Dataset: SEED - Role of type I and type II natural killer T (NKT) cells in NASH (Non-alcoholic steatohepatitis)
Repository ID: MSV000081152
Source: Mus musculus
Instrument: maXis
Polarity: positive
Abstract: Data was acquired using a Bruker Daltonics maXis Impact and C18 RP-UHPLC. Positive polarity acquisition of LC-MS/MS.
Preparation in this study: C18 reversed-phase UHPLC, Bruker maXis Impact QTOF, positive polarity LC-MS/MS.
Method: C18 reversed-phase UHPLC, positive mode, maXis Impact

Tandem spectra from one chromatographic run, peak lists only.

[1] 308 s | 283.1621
1) 271.1206	15
2) 269.1063	17
3) 233.1299	34
4) 224.1243	100
5) 215.1199	78
6) 206.1141	52
7) 203.1022	17
8) 200.1139	24
9) 197.1062	13
10) 196.1098	12
11) 187.1066	20
12) 161.1322	14
13) 159.1167	27
14) 147.1168	16
15) 145.1009	16
16) 133.1008	11
17) 105.0700	21
18) 95.0848	16

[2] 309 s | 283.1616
1) 271.1212	10
2) 233.1304	30
3) 224.1253	100
4) 215.1198	63
5) 209.1202	8
6) 206.1145	36
7) 205.1145	8
8) 200.1150	21
9) 197.1076	9
10) 196.1092	17
11) 187.1059	17
12) 159.1168	9
13) 147.1187	8
14) 145.1012	10
15) 131.0845	9
16) 105.0692	7
17) 95.0849	8
18) 91.0552	8

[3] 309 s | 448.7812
1) 447.2421	100
2) 445.2231	12
3) 430.2316	10
4) 429.2305	37
5) 411.2188	19
6) 373.2753	9
7) 356.2621	14
8) 355.2628	48
9) 255.2094	8
10) 213.1626	7
11) 201.1640	7
12) 173.1307	12
13) 161.1319	12
14) 159.1157	17
15) 147.1173	12
16) 133.0991	8
17) 119.0842	9
18) 81.0694	7

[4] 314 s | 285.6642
1) 242.1350	8
2) 233.1298	32
3) 224.1250	100
4) 215.1196	67
5) 206.1142	29
6) 200.1131	10
7) 197.1085	10
8) 196.0950	12
9) 187.1063	7
10) 161.1322	8
11) 159.1164	15
12) 147.1169	7
13) 145.1007	9
14) 133.1020	8
15) 121.1018	7
16) 107.0854	8
17) 105.0695	8
18) 95.0851	10

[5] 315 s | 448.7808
1) 447.2401	100
2) 446.2801	12
3) 446.2291	6
4) 445.2260	17
5) 430.2322	9
6) 429.2285	32
7) 427.2164	6
8) 411.2178	7
9) 373.2710	10
10) 356.2657	7
11) 355.2606	37
12) 195.1358	6
13) 173.1320	6
14) 161.1317	9
15) 159.1161	14
16) 147.1167	7
17) 145.1013	6
18) 135.1157	6

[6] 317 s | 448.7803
1) 447.2402	100
2) 446.2790	12
3) 445.2256	13
4) 430.2326	9
5) 429.2283	33
6) 411.2193	12
7) 373.2712	8
8) 356.2658	10
9) 355.2628	26
10) 195.1375	8
11) 173.1320	6
12) 161.1322	6
13) 159.1154	14
14) 147.1179	9
15) 145.1011	7
16) 135.1159	7
17) 133.1013	7
18) 95.0858	6

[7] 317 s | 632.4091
1) 632.4100	100
2) 607.3077	12
3) 492.2123	9
4) 483.2592	9
5) 466.2518	12
6) 465.2508	26
7) 448.2440	13
8) 447.2362	29
9) 429.2324	10
10) 410.2580	7
11) 373.2759	18
12) 356.2654	18
13) 355.2622	60
14) 337.2500	12
15) 195.1358	8
16) 161.1316	12
17) 159.1174	8
18) 147.1163	8

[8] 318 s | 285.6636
1) 269.1050	9
2) 233.1296	36
3) 224.1246	100
4) 215.1192	58
5) 206.1143	32
6) 203.1017	9
7) 200.1135	13
8) 197.1093	10
9) 196.0951	14
10) 190.0944	8
11) 187.1016	8
12) 159.1169	12
13) 157.1003	7
14) 121.1010	7
15) 107.0841	7
16) 105.0684	7
17) 95.0851	11
18) 81.0691	7

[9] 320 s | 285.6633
1) 233.1298	26
2) 224.1254	100
3) 223.1113	21
4) 217.0708	10
5) 215.1196	47
6) 214.1103	17
7) 206.1144	32
8) 203.0582	11
9) 200.1118	10
10) 197.1062	11
11) 193.0382	10
12) 190.0938	12
13) 176.0788	10
14) 159.1168	14
15) 147.1179	13
16) 133.1015	15
17) 131.0865	10
18) 105.0678	10

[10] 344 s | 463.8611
1) 428.3429	7
2) 427.8394	9
3) 425.3498	8
4) 419.3374	21
5) 418.8357	28
6) 411.3342	7
7) 410.8342	22
8) 410.3324	75
9) 409.8306	100
10) 395.3117	11
11) 394.3082	32
12) 355.7845	11
13) 337.2509	7
14) 233.1947	9
15) 199.1474	8
16) 159.1165	7
17) 147.1166	8
18) 107.0850	8

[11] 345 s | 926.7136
1) 926.7137	100
2) 924.6974	1
3) 923.0082	1
4) 909.6980	1
5) 908.7012	1
6) 483.3393	1
7) 482.8363	1

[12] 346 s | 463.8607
1) 428.3419	7
2) 427.8412	10
3) 425.3505	11
4) 419.3369	17
5) 418.8351	28
6) 410.8341	24
7) 410.3320	78
8) 409.8300	100
9) 408.3231	7
10) 395.3111	11
11) 394.3085	35
12) 355.7822	10
13) 337.2533	9
14) 233.1949	8
15) 199.1484	7
16) 159.1164	7
17) 147.1158	6
18) 107.0845	7

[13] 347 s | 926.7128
1) 926.7138	100
2) 924.7037	1
3) 924.0120	1
4) 923.0069	1
5) 908.7018	1
6) 482.8364	1

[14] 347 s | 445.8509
1) 444.2738	22
2) 444.2379	13
3) 443.2894	100
4) 409.8316	17
5) 394.3118	17
6) 270.1921	19
7) 269.1873	27
8) 251.1761	29
9) 229.1594	13
10) 199.1519	15
11) 189.1639	17
12) 171.1147	22
13) 159.1172	17
14) 153.0988	13
15) 147.1151	20
16) 121.0998	13
17) 95.0859	14

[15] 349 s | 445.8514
1) 444.2888	35
2) 444.2145	5
3) 443.2859	100
4) 443.2166	6
5) 369.2836	12
6) 271.2065	11
7) 269.1876	9
8) 227.1768	7
9) 213.1638	6
10) 173.1327	13
11) 173.0963	6
12) 161.1305	9
13) 159.1177	14
14) 157.1020	7
15) 153.0975	10
16) 147.1178	6
17) 145.1024	5
18) 133.1001	7

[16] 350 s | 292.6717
1) 258.1475	41
2) 249.1423	30
3) 240.1379	87
4) 231.1330	98
5) 224.1251	79
6) 222.1272	76
7) 215.1200	82
8) 213.1216	57
9) 206.1143	44
10) 196.1114	31
11) 187.1066	35
12) 161.1324	44
13) 159.1165	100
14) 147.1175	37
15) 145.1008	36
16) 133.1008	43
17) 105.0695	31
18) 95.0846	36

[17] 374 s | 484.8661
1) 483.3420	100
2) 437.2657	10
3) 431.3341	12
4) 430.8404	25
5) 337.2517	8
6) 319.2414	10
7) 303.7339	7
8) 263.2165	9
9) 262.7156	18
10) 254.1988	28
11) 227.1431	8
12) 209.1337	7
13) 199.1486	12
14) 187.1441	6
15) 161.1337	8
16) 159.1155	9
17) 147.1186	8
18) 105.0698	6

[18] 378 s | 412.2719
1) 358.2802	28
2) 357.2776	100
3) 275.1990	10
4) 261.1831	10
5) 247.1687	16
6) 221.1507	9
7) 215.1799	16
8) 195.1368	12
9) 189.1639	9
10) 175.1489	10
11) 161.1328	16
12) 149.1316	11
13) 147.1163	16
14) 135.1156	16
15) 133.1011	10
16) 121.1006	8
17) 107.0854	8
18) 95.0844	7

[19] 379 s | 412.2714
1) 358.2788	25
2) 357.2769	100
3) 355.2615	10
4) 275.1987	11
5) 261.1843	10
6) 247.1684	15
7) 221.1534	8
8) 215.1793	16
9) 195.1364	10
10) 175.1481	12
11) 163.1475	10
12) 161.1318	18
13) 149.1320	11
14) 147.1164	17
15) 135.1162	16
16) 133.1003	11
17) 121.1007	11
18) 109.1006	10

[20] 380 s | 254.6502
1) 231.0911	54
2) 225.1310	100
3) 224.1237	58
4) 217.0758	95
5) 203.0592	52
6) 189.0420	51
7) 177.0865	47
8) 170.0765	74
9) 161.1317	51
10) 147.1174	53
11) 133.1016	47
12) 130.0467	64
13) 119.0849	59
14) 107.0850	95
15) 105.0696	69
16) 95.0856	66
17) 93.0690	61
18) 81.0688	54

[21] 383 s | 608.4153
1) 525.2863	10
2) 467.2643	26
3) 465.2502	19
4) 450.2559	19
5) 449.2564	36
6) 448.2434	20
7) 447.2394	55
8) 431.2426	24
9) 429.2337	12
10) 411.2617	8
11) 410.2560	22
12) 402.2621	10
13) 401.2486	8
14) 358.2787	34
15) 357.2758	100
16) 355.2635	11
17) 215.1762	8
18) 195.1366	8

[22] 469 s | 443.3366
1) 443.3335	100
2) 441.2997	10
3) 203.1799	6
4) 175.1467	6
5) 135.1140	7

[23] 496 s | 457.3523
1) 457.3537	100
2) 165.0902	8

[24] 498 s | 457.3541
1) 457.3526	100
2) 177.0971	5
3) 165.0942	6

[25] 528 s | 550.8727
1) 530.3450	51
2) 299.0595	53
3) 87.0451	100

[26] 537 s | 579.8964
1) 559.8744	16
2) 559.3740	24
3) 341.1986	13
4) 203.1302	13
5) 87.0451	100

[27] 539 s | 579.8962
1) 560.3824	16
2) 559.8778	33
3) 559.3690	39
4) 417.2481	16
5) 341.1951	21
6) 203.1261	19
7) 117.0919	14
8) 87.0455	100

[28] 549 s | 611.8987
1) 611.8955	100
2) 588.8907	9
3) 588.3847	6
4) 475.2896	3
5) 203.1292	3
6) 87.0463	18
7) 81.0324	4

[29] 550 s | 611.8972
1) 611.8979	100
2) 588.3934	8
3) 417.2478	6
4) 200.9566	3
5) 87.0448	28

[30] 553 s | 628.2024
1) 429.0981	9
2) 372.1075	8
3) 371.1048	23
4) 359.0326	31
5) 357.0703	17
6) 356.0751	33
7) 355.0744	100
8) 300.0654	19
9) 299.0648	47
10) 297.0859	9
11) 287.0093	10
12) 286.0132	8
13) 285.0130	44
14) 281.0569	12
15) 225.0475	20
16) 224.0680	16
17) 223.0669	51
18) 167.0588	10

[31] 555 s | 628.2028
1) 429.0935	12
2) 373.0899	8
3) 371.1051	21
4) 359.0331	29
5) 357.0725	17
6) 356.0755	39
7) 355.0742	100
8) 301.0632	9
9) 300.0668	14
10) 299.0646	54
11) 286.0125	13
12) 285.0133	37
13) 281.0565	9
14) 225.0470	30
15) 224.0689	10
16) 223.0671	58
17) 167.0575	11
18) 73.0470	8

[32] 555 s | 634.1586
1) 634.1565	100
2) 631.4043	8
3) 360.0437	5
4) 359.0703	6
5) 358.0750	9
6) 357.0691	22
7) 356.0724	18
8) 355.0823	8
9) 302.0689	6
10) 301.0651	15
11) 299.0663	5
12) 288.0111	6
13) 285.0149	9
14) 226.9514	7
15) 226.0506	6
16) 225.0628	10
17) 224.0673	9
18) 223.0699	11

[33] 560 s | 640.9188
1) 640.9197	100
2) 618.4047	2
3) 617.9172	6
4) 617.4171	10
5) 592.3808	3
6) 533.3395	2
7) 475.2948	4
8) 417.2509	4
9) 359.2110	3
10) 319.2168	2
11) 261.1750	3
12) 255.1589	3
13) 203.1297	6
14) 145.0885	2
15) 87.0452	34

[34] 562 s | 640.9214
1) 640.9203	100
2) 617.9202	7
3) 617.4143	12
4) 591.3778	5
5) 475.2906	5
6) 457.2886	3
7) 399.2326	3
8) 311.2979	4
9) 261.1724	3
10) 203.1339	8
11) 145.0878	4
12) 87.0446	23

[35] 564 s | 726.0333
1) 184.8913	56
2) 175.1354	90
3) 117.0935	100

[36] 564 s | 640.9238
1) 640.9212	100
2) 618.4325	5
3) 617.9294	6
4) 617.4108	10
5) 591.3844	6
6) 417.2463	7
7) 145.0833	5
8) 87.0442	28

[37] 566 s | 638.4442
1) 617.4175	36
2) 390.8587	33
3) 322.8752	42
4) 226.9559	41
5) 175.1337	47
6) 87.0453	100

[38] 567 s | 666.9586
1) 646.9349	21
2) 646.4327	28
3) 622.0444	15
4) 599.4444	23
5) 399.2384	15
6) 261.1801	18
7) 226.9586	16
8) 203.1325	36
9) 145.0909	20
10) 117.0912	20
11) 88.0492	15
12) 87.0449	100

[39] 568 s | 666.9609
1) 650.4234	6
2) 646.9392	10
3) 646.4318	19
4) 599.4346	8
5) 533.3319	8
6) 417.2533	10
7) 341.1962	8
8) 261.1761	9
9) 233.1805	6
10) 226.9507	8
11) 203.1328	19
12) 200.1258	12
13) 175.1372	12
14) 139.0741	7
15) 117.0934	15
16) 115.0761	8
17) 88.0513	7
18) 87.0458	100

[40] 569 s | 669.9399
1) 669.9417	100
2) 649.4239	2
3) 648.4290	2
4) 647.4355	4
5) 646.9360	3
6) 646.4302	9
7) 591.3892	2
8) 533.3353	2
9) 359.2117	2
10) 341.1963	2
11) 229.1472	2
12) 203.1316	6
13) 200.1275	2
14) 99.0833	2
15) 87.0447	31

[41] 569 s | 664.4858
1) 646.4334	9
2) 475.2924	5
3) 261.1724	12
4) 233.1802	4
5) 203.1305	16
6) 200.1251	5
7) 175.1366	8
8) 145.0874	11
9) 117.0937	5
10) 87.0452	100

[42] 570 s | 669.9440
1) 669.9413	100
2) 647.4342	2
3) 646.9371	5
4) 646.4413	8
5) 622.0291	3
6) 531.3107	2
7) 515.3248	2
8) 475.2915	2
9) 261.1733	2
10) 204.1348	2
11) 203.1309	6
12) 200.1257	2
13) 87.0451	29

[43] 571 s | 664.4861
1) 662.4238	6
2) 646.4377	15
3) 622.0345	11
4) 533.3513	6
5) 475.2884	6
6) 457.2938	5
7) 417.2507	9
8) 261.1702	10
9) 233.1829	7
10) 203.1306	20
11) 200.1229	8
12) 175.1381	8
13) 145.0860	8
14) 87.0449	100

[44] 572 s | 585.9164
1) 583.8943	26
2) 582.8804	100
3) 566.3855	25
4) 565.8885	27
5) 565.3954	29
6) 451.3769	41
7) 429.2891	25
8) 400.8538	24
9) 184.8907	27
10) 157.1269	69
11) 99.0812	23
12) 61.0314	26

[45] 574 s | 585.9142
1) 582.8802	100
2) 565.4016	52
3) 226.9590	27
4) 184.8904	35
5) 157.1257	95
6) 128.9541	32
7) 115.0778	31

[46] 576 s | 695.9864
1) 694.4613	8
2) 693.4696	11
3) 675.9485	9
4) 675.4645	17
5) 417.2476	8
6) 233.1801	9
7) 226.9561	21
8) 203.1323	20
9) 175.1343	8
10) 158.9652	9
11) 117.0920	11
12) 87.0456	100

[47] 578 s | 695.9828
1) 693.4696	5
2) 675.9655	10
3) 675.4686	10
4) 591.3795	5
5) 475.2930	7
6) 417.2491	8
7) 399.2376	5
8) 341.1985	8
9) 261.1763	8
10) 233.1813	6
11) 226.9557	10
12) 203.1312	35
13) 200.1261	10
14) 157.1224	6
15) 145.0883	9
16) 117.0933	14
17) 88.0485	6
18) 87.0455	100

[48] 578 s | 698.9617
1) 698.9638	100
2) 676.4626	3
3) 675.9650	4
4) 675.4556	8
5) 649.4229	4
6) 591.3798	2
7) 475.2825	2
8) 417.2500	6
9) 359.2113	3
10) 342.2043	2
11) 341.1990	3
12) 319.2175	3
13) 261.1749	4
14) 226.9552	4
15) 203.1286	6
16) 145.0899	3
17) 87.0451	31
18) 81.0309	2

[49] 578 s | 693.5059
1) 691.4636	19
2) 675.9666	7
3) 675.4594	11
4) 591.3835	6
5) 417.2486	9
6) 399.2405	7
7) 341.1990	7
8) 261.1726	14
9) 255.1622	6
10) 233.1762	11
11) 229.1455	7
12) 226.9575	10
13) 204.1349	6
14) 203.1305	22
15) 175.1372	16
16) 145.0867	6
17) 117.0943	10
18) 87.0461	100

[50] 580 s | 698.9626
1) 698.9641	100
2) 675.9587	3
3) 675.4671	5
4) 591.3756	3
5) 457.2840	2
6) 417.2580	2
7) 399.2431	2
8) 341.1983	2
9) 319.2167	2
10) 261.1735	3
11) 226.9569	4
12) 203.1326	7
13) 200.1248	2
14) 175.1376	2
15) 145.0888	2
16) 117.0921	3
17) 88.0491	2
18) 87.0458	32

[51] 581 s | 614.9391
1) 613.4278	21
2) 612.4050	37
3) 611.9000	100
4) 611.3939	45
5) 594.9132	29
6) 594.4185	26
7) 565.3876	22
8) 402.8260	15
9) 215.1684	31
10) 175.1361	15
11) 158.1318	21
12) 157.1269	60
13) 99.0828	27
14) 87.0447	18

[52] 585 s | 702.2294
1) 699.9672	18
2) 699.4661	60
3) 698.9640	100
4) 698.4641	34
5) 429.0956	20
6) 372.1069	13
7) 371.1069	25
8) 360.0398	12
9) 359.0323	47
10) 356.0757	23
11) 355.0756	77
12) 299.0648	40
13) 297.0902	15
14) 285.0182	24
15) 226.9549	12
16) 225.0460	20
17) 223.0683	31
18) 158.9662	11

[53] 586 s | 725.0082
1) 721.4727	5
2) 707.4744	4
3) 705.5057	5
4) 704.9794	7
5) 704.4796	9
6) 591.3833	4
7) 341.1979	7
8) 261.1741	10
9) 233.1796	8
10) 203.1331	19
11) 200.1252	9
12) 175.1379	6
13) 145.0902	9
14) 117.0925	20
15) 87.0457	100

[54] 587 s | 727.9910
1) 727.9867	100
2) 726.1738	5
3) 725.8345	9
4) 725.4969	15
5) 725.1621	13
6) 724.8284	11
7) 704.9814	4
8) 704.4772	5
9) 533.3356	2
10) 475.2939	2
11) 429.2904	2
12) 417.2560	4
13) 399.2377	3
14) 261.1740	5
15) 203.1306	11
16) 200.1248	5
17) 145.0889	3
18) 87.0456	22

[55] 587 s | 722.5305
1) 707.4673	6
2) 704.4890	9
3) 679.4883	7
4) 650.4229	6
5) 533.3311	7
6) 515.3353	7
7) 319.2182	6
8) 261.1779	12
9) 233.1808	6
10) 229.1475	6
11) 203.1318	38
12) 175.1373	14
13) 145.0895	18
14) 117.0932	21
15) 87.0455	100
16) 81.0315	6

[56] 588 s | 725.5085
1) 725.5032	13
2) 705.4808	7
3) 704.9882	5
4) 475.2963	8
5) 417.2522	6
6) 341.1989	6
7) 261.1749	11
8) 233.1799	8
9) 229.1463	8
10) 226.9596	5
11) 203.1304	20
12) 200.1213	6
13) 175.1364	8
14) 145.0880	15
15) 117.0939	11
16) 99.0833	6
17) 88.0490	7
18) 87.0456	100

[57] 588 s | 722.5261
1) 720.9660	6
2) 704.9911	7
3) 704.4875	7
4) 533.3352	6
5) 417.2535	10
6) 399.2466	6
7) 319.2155	8
8) 291.2227	8
9) 261.1779	11
10) 233.1785	9
11) 203.1318	33
12) 200.1238	14
13) 175.1365	17
14) 145.0891	15
15) 117.0934	16
16) 99.0831	7
17) 88.0503	6
18) 87.0459	100

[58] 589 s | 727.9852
1) 727.9857	100
2) 725.8445	6
3) 725.5073	6
4) 725.1606	6
5) 724.8250	4
6) 705.4886	2
7) 704.9806	3
8) 704.4795	4
9) 649.4262	2
10) 475.2961	3
11) 417.2487	3
12) 341.1967	2
13) 261.1765	4
14) 226.9530	2
15) 203.1317	6
16) 200.1243	4
17) 145.0892	3
18) 87.0458	30

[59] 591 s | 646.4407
1) 646.4379	100
2) 623.9423	6
3) 623.4336	6
4) 157.1284	17
5) 115.0751	3

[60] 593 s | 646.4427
1) 646.4415	100
2) 624.4465	3
3) 623.9465	8
4) 623.4336	7
5) 216.9276	3
6) 215.1726	3
7) 157.1274	14

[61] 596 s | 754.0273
1) 752.1939	7
2) 734.0049	11
3) 733.5170	11
4) 359.2144	7
5) 341.2009	7
6) 319.2185	7
7) 261.1743	22
8) 216.9315	9
9) 203.1322	37
10) 175.1364	9
11) 145.0908	11
12) 117.0937	16
13) 99.0820	8
14) 88.0503	10
15) 87.0448	100

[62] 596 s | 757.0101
1) 757.0089	100
2) 734.0181	2
3) 417.2515	2
4) 341.2049	3
5) 319.2200	2
6) 261.1737	4
7) 226.9553	3
8) 203.1344	5
9) 200.1260	5
10) 145.0899	4
11) 87.0459	20

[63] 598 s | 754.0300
1) 734.5014	5
2) 734.0097	8
3) 733.5029	6
4) 457.2837	3
5) 417.2528	5
6) 341.2024	5
7) 319.2173	4
8) 261.1744	7
9) 233.1791	6
10) 204.1371	3
11) 203.1314	24
12) 200.1272	9
13) 175.1360	6
14) 145.0897	13
15) 117.0935	13
16) 115.0789	4
17) 87.0460	100
18) 81.0330	3

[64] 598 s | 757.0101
1) 757.0096	100
2) 754.5319	3
3) 754.0310	2
4) 734.5159	2
5) 733.9885	3
6) 733.5052	5
7) 475.2966	3
8) 417.2538	3
9) 341.1978	2
10) 261.1738	3
11) 226.9578	2
12) 204.1352	2
13) 203.1337	6
14) 200.1267	3
15) 145.0889	2
16) 117.0924	3
17) 87.0459	19
18) 81.0304	2

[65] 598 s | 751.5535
1) 748.4823	7
2) 725.8395	6
3) 649.4194	8
4) 591.3828	6
5) 475.2967	5
6) 417.2501	6
7) 399.2319	5
8) 341.2003	7
9) 319.2188	6
10) 261.1752	13
11) 233.1818	9
12) 229.1475	8
13) 203.1315	24
14) 200.1285	6
15) 175.1384	9
16) 145.0894	13
17) 117.0938	20
18) 87.0460	100

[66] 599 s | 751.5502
1) 733.9989	6
2) 733.5075	8
3) 649.4243	4
4) 533.3445	5
5) 475.2990	5
6) 417.2596	6
7) 399.2445	7
8) 341.1979	7
9) 261.1747	16
10) 233.1830	5
11) 203.1313	38
12) 200.1255	10
13) 175.1366	10
14) 145.0895	9
15) 117.0934	6
16) 115.0791	5
17) 87.0460	100
18) 81.0334	8

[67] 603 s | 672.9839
1) 670.9583	35
2) 670.4568	45
3) 669.9447	100
4) 669.4458	87
5) 652.4674	21
6) 646.9525	24
7) 444.7715	18
8) 429.2861	20
9) 233.1774	16
10) 226.9596	20
11) 216.9285	16
12) 215.1661	19
13) 175.1353	41
14) 157.1262	90
15) 117.0933	49
16) 115.0787	30
17) 99.0817	31
18) 87.0445	33

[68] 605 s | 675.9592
1) 675.9626	100
2) 652.9572	3
3) 216.9269	6
4) 215.1680	4
5) 158.1296	4
6) 157.1280	17
7) 99.0835	5

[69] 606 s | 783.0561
1) 783.0494	5
2) 779.5399	6
3) 762.5399	12
4) 475.2927	8
5) 319.2179	8
6) 261.1744	14
7) 226.9553	9
8) 216.9265	5
9) 203.1321	29
10) 200.1243	12
11) 175.1368	7
12) 157.1246	8
13) 145.0904	6
14) 117.0923	9
15) 115.0751	9
16) 87.0459	100

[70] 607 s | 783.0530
1) 763.0237	5
2) 762.5286	6
3) 533.3452	6
4) 475.2920	5
5) 417.2523	7
6) 399.2405	6
7) 359.2131	5
8) 341.1982	5
9) 319.2171	5
10) 261.1740	11
11) 229.1467	6
12) 203.1322	32
13) 200.1252	15
14) 145.0883	8
15) 117.0934	15
16) 88.0505	5
17) 87.0458	100
18) 81.0325	6

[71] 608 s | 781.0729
1) 591.3779	6
2) 515.3275	6
3) 475.2972	7
4) 417.2491	6
5) 341.2023	5
6) 319.2157	7
7) 261.1743	15
8) 258.1678	6
9) 229.1482	7
10) 204.1353	6
11) 203.1326	34
12) 200.1268	17
13) 175.1382	7
14) 145.0867	7
15) 117.0932	16
16) 88.0504	7
17) 87.0457	100
18) 81.0318	8

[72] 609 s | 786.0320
1) 786.0316	100
2) 784.0533	2
3) 783.5505	3
4) 765.5273	2
5) 763.0321	2
6) 762.5262	2
7) 533.3403	2
8) 475.3009	2
9) 417.2569	3
10) 341.2004	2
11) 319.2185	2
12) 261.1772	4
13) 229.1498	2
14) 203.1320	10
15) 200.1271	5
16) 157.1268	2
17) 145.0883	2
18) 87.0460	23

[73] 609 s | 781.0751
1) 649.4144	7
2) 533.3396	9
3) 475.3014	6
4) 417.2530	11
5) 399.2378	8
6) 341.2016	8
7) 319.2194	7
8) 261.1741	15
9) 233.1804	8
10) 203.1325	35
11) 200.1258	15
12) 175.1365	10
13) 145.0901	9
14) 117.0936	17
15) 99.0828	8
16) 88.0491	8
17) 87.0457	100
18) 81.0312	6

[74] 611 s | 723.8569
1) 721.5012	33
2) 720.5112	54
3) 679.4747	27
4) 621.4341	24
5) 505.3457	31
6) 496.3499	31
7) 475.2930	31
8) 467.3165	28
9) 447.2988	75
10) 438.3004	24
11) 389.2678	41
12) 226.9598	29
13) 216.9264	38
14) 203.1296	32
15) 175.1364	47
16) 157.1171	24
17) 117.0935	100
18) 87.0467	90
